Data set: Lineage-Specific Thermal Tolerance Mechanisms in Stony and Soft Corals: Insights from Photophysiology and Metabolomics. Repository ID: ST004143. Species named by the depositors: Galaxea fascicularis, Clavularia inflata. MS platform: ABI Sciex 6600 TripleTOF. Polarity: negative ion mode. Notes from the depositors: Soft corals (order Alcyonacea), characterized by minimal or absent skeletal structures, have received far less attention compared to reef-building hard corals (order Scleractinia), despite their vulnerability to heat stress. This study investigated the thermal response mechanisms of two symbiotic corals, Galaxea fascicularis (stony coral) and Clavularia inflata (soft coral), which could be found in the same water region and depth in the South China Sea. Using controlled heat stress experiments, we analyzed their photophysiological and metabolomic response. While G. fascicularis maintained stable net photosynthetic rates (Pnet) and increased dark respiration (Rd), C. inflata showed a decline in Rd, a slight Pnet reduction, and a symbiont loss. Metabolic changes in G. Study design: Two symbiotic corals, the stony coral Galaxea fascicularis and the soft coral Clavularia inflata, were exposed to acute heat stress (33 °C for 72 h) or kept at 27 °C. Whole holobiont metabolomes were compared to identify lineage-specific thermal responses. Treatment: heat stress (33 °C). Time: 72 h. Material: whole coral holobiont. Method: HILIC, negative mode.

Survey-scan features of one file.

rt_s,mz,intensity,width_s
160,627.281,6.6e3,3
160,368.014,5.7e3,3
160,981.499,3.3e3,9
160,973.540,3.1e3,5
160,269.113,2.8e3,30
161,408.153,1.9e4,3
161,413.169,1.3e4,3
161,871.514,1.1e4,3
161,558.328,9.4e3,6
161,325.201,8.3e3,10
161,410.152,8.2e3,3
161,869.498,3.4e3,3
161,337.121,2.7e4,3
161,1009.526,1.8e4,6
161,258.920,1.6e4,11
161,198.953,1.5e4,16
161,146.866,1.3e4,18
161,218.066,1.3e4,7
161,144.869,1.2e4,19
161,999.503,1.2e4,4
161,287.053,9.4e3,19
161,650.475,8.2e3,4
161,182.934,7.9e3,10
161,212.056,7.5e3,5
161,530.142,7.4e3,3
161,353.232,7.4e3,8
161,621.427,7.2e3,3
161,525.222,7.0e3,6
161,621.173,6.8e3,3
161,623.175,6.7e3,6
161,312.907,6.6e3,10
161,450.150,6.1e3,4
161,174.041,6.0e3,9
161,325.101,5.9e3,6
161,257.928,5.8e3,14
161,226.995,5.8e3,23
161,542.143,5.0e3,6
161,319.003,4.9e3,18
161,300.038,4.9e3,13
161,330.917,4.9e3,10
161,148.863,4.8e3,17
161,339.179,4.7e3,11
161,577.241,4.7e3,12
161,300.063,4.4e3,6
161,424.974,4.3e3,7
161,365.194,4.3e3,10
161,173.008,4.1e3,29
161,197.958,4.0e3,14
161,941.270,4.0e3,3
161,276.931,3.9e3,10
161,897.245,3.9e3,5
161,302.927,3.9e3,10
161,423.978,3.8e3,9
161,233.152,3.5e3,12
161,184.932,3.4e3,10
161,379.124,3.4e3,3
161,369.225,3.3e3,27
161,289.050,3.3e3,17
161,501.017,3.2e3,3
161,228.994,3.0e3,12
161,569.155,2.9e3,6
161,673.130,2.9e3,5
161,300.993,2.7e3,17
161,138.986,2.4e3,3
161,609.222,2.4e3,7
162,657.137,2.6e4,4
162,788.194,2.4e4,3
162,393.202,1.5e4,3
162,830.584,1.3e4,4
162,1007.508,5.2e3,14
162,381.086,4.1e3,4
162,499.019,3.0e3,3
163,287.124,3.8e4,4
163,621.370,1.3e4,3
163,700.465,8.8e3,3
163,134.891,1.6e4,20
163,241.082,1.4e4,4
163,155.910,1.3e4,14
163,223.071,1.1e4,4
163,394.138,8.1e3,4
163,279.091,7.7e3,4
163,124.991,7.7e3,22
163,197.092,6.3e3,4
163,219.078,5.0e3,7
163,266.926,4.2e3,4
163,581.294,4.2e3,3
163,374.155,3.9e3,7
163,264.930,3.8e3,4
163,383.157,3.6e3,3
163,335.097,3.6e3,5
163,595.247,3.0e3,10
163,159.904,3.0e3,12
163,371.035,2.7e3,11
164,302.065,4.0e4,7
164,802.552,1.2e4,7
164,246.137,9.2e3,5
164,882.594,5.8e3,3
164,622.438,5.2e3,6
164,282.113,2.6e3,4
164,248.134,2.5e3,4
